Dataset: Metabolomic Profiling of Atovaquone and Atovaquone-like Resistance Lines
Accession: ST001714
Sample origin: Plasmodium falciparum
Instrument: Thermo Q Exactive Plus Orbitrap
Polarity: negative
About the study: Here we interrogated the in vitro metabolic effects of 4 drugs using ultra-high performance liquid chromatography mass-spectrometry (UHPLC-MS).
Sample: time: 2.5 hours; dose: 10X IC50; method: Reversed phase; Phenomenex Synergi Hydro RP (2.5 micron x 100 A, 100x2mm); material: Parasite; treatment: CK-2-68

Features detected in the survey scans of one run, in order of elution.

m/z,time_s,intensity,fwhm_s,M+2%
290.948,897,3.1e5,6,-
278.967,897,3.0e5,9,-
362.929,897,2.9e5,11,-
154.051,897,2.9e5,6,-
283.926,897,2.4e5,6,-
132.923,897,1.9e5,27,-
191.020,897,1.8e5,33,-
200.129,897,1.5e5,8,-
716.126,897,1.4e5,6,-
568.858,897,1.2e5,9,-
304.964,897,9.4e4,5,-
118.992,897,4.1e5,5,-
258.099,897,3.3e5,6,-
349.890,897,1.7e5,9,-
377.885,897,1.2e5,9,-
148.964,897,1.2e5,10,-
264.863,897,1.0e5,9,-
324.919,897,9.6e4,8,-
265.040,897,9.2e4,5,-
291.407,897,9.1e4,6,-
184.986,898,4.4e5,9,-
796.871,898,4.2e5,6,10
143.071,898,3.8e5,8,-
115.076,898,2.8e5,7,-
818.853,898,2.4e5,7,-
131.944,898,2.1e5,28,-
583.823,898,1.8e5,7,-
158.925,898,1.5e5,9,-
289.952,898,1.1e5,5,-
461.124,898,8.9e4,4,-
732.121,899,3.0e5,9,-
264.339,899,1.5e5,5,-
982.085,899,1.5e5,6,-
241.279,899,6.9e5,10,-
133.014,899,6.9e5,43,-
176.936,899,3.9e5,11,-
136.964,899,1.7e5,9,-
232.119,899,1.7e5,9,-
202.072,899,1.5e5,12,-
142.087,899,9.6e4,11,-
115.004,899,9.4e4,43,-
395.102,900,5.3e5,15,-
616.005,900,2.1e5,6,-
483.224,900,1.8e5,6,-
181.014,900,1.6e5,5,-
571.079,900,1.5e5,9,-
128.950,900,9.5e4,29,-
585.076,900,4.3e5,7,-
401.182,900,2.1e5,9,-
137.061,900,1.3e5,9,-
444.232,900,1.2e5,6,-
357.086,900,9.7e4,5,-
360.163,901,1.9e5,9,-
264.876,901,1.6e5,8,-
455.229,901,1.5e5,7,-
297.081,901,1.1e5,5,-
175.061,902,5.1e5,6,-
579.185,902,3.6e5,6,-
169.087,902,2.2e5,9,-
213.964,902,2.1e5,6,-
512.323,902,1.7e5,8,-
430.114,902,1.3e5,7,-
638.031,902,1.1e5,7,-
602.265,902,9.5e4,12,-
421.681,902,1.1e5,6,-
728.256,902,9.9e4,5,-
164.035,903,1.6e5,7,-
542.297,904,7.1e5,7,-
123.618,904,4.8e5,9,-
129.092,904,4.2e5,7,-
323.131,904,3.3e5,10,-
363.143,904,3.2e5,10,-
179.471,904,3.1e5,9,-
439.159,904,3.1e5,8,-
395.111,904,3.0e5,8,-
157.051,904,3.0e5,16,-
539.119,904,2.8e5,3,-
655.298,904,1.8e5,6,-
654.904,904,1.8e5,4,-
288.975,904,1.3e5,5,-
196.134,904,1.2e5,14,-
213.077,904,1.2e5,10,-
462.177,904,1.0e5,6,-
599.305,904,9.4e4,5,-
390.048,904,6.3e5,4,-
748.921,904,5.3e5,3,-
409.559,904,4.8e5,4,-
371.538,904,4.3e5,5,-
397.060,904,3.7e5,9,-
504.944,904,2.5e5,5,-
153.103,904,2.2e5,10,-
558.630,904,2.1e5,4,-
471.224,904,2.1e5,9,-
520.609,904,1.9e5,3,-
787.943,904,1.7e5,4,-
325.126,904,1.5e5,11,-
543.965,904,1.3e5,7,-
604.265,904,1.3e5,15,-
308.978,904,1.1e5,7,-
254.103,904,9.5e4,5,-
264.909,905,2.1e5,4,-
429.086,905,2.1e5,12,-
349.040,905,1.3e5,4,-
793.930,905,9.2e4,5,-
550.632,906,6.1e5,4,-
387.130,906,6.0e5,14,-
784.151,906,2.8e5,6,-
418.955,906,1.7e5,7,-
260.488,906,1.2e5,6,-
191.092,906,1.0e5,9,-
442.017,906,4.6e5,9,-
989.957,906,2.0e5,6,-
199.061,906,1.6e5,8,-
396.105,906,1.0e5,14,-
469.208,907,4.7e5,6,-
603.262,907,4.0e5,13,-
344.136,907,3.5e5,12,-
199.969,907,2.8e5,3,-
240.977,907,2.3e5,6,-
286.166,907,2.1e5,28,-
508.976,907,1.8e5,8,-
250.122,907,1.1e5,14,-
895.941,907,9.6e4,3,-
303.192,907,3.0e5,12,-
826.113,907,1.7e5,6,-
279.148,907,1.1e5,10,-
158.923,908,2.8e5,5,-
238.892,908,2.7e5,6,-
272.161,908,1.9e5,8,-
505.871,908,1.4e5,11,-
239.059,909,9.9e4,7,-
524.961,910,2.8e5,6,-
532.443,910,1.6e5,9,-
603.956,910,3.3e5,9,-
252.992,910,1.1e5,12,-
336.102,910,1.0e5,8,-
618.921,910,9.2e4,10,-
262.122,910,9.1e4,8,-
238.072,911,2.7e5,6,-
158.923,911,2.7e5,11,-
200.093,911,1.7e5,12,-
590.927,911,1.1e5,136,-
160.935,911,1.9e5,10,-
973.157,911,1.1e5,12,-
264.137,912,5.7e5,18,35
506.102,912,1.6e5,6,-
282.148,912,1.6e5,5,-
214.109,912,1.3e5,24,-
528.237,912,1.3e5,8,-
450.152,912,1.0e5,6,-
184.098,912,5.8e5,11,-
505.876,912,1.3e5,8,-
117.019,913,9.6e4,21,-
138.092,914,1.1e5,12,-
407.204,914,1.2e5,6,-
415.354,915,1.9e5,14,-
388.271,915,4.1e5,11,-
617.585,915,3.0e5,12,-
723.193,915,2.3e5,12,-
234.970,915,1.0e5,5,-
195.150,916,3.2e5,13,-
245.159,916,3.2e5,8,-
296.187,916,2.4e5,7,-
374.255,916,2.3e5,11,-
332.208,916,2.1e5,14,-
707.199,916,1.5e5,8,-
282.208,916,1.3e5,15,-
244.192,916,1.3e5,11,-
357.276,916,1.2e5,28,-
316.249,916,9.8e4,19,-
117.056,916,9.4e4,19,-
246.171,917,6.9e5,11,-
199.098,917,6.2e5,8,-
187.061,917,3.9e5,7,-
230.140,917,2.8e5,11,-
411.396,917,2.1e5,12,-
287.198,917,2.0e5,14,-
203.093,917,1.9e5,8,-
225.113,917,1.7e5,12,-
240.124,917,1.7e5,17,-
515.406,917,1.2e5,8,-
302.161,917,1.2e5,19,-
156.075,917,1.1e5,18,-
241.085,917,1.1e5,6,-
633.050,917,9.6e4,12,-
258.207,917,9.5e4,19,-
146.090,917,3.2e5,19,-
181.087,917,1.6e5,8,-
397.307,917,1.4e5,12,-
284.223,917,9.9e4,14,-
318.192,917,9.1e4,19,-
316.213,918,3.2e5,9,-
297.218,918,1.4e5,8,-
132.030,918,9.5e4,16,-
175.117,918,9.3e4,10,-
227.129,919,1.2e5,11,-
215.176,919,1.1e5,17,-
820.131,919,9.8e4,19,-
273.182,919,9.3e4,19,-
299.234,919,9.2e4,18,-
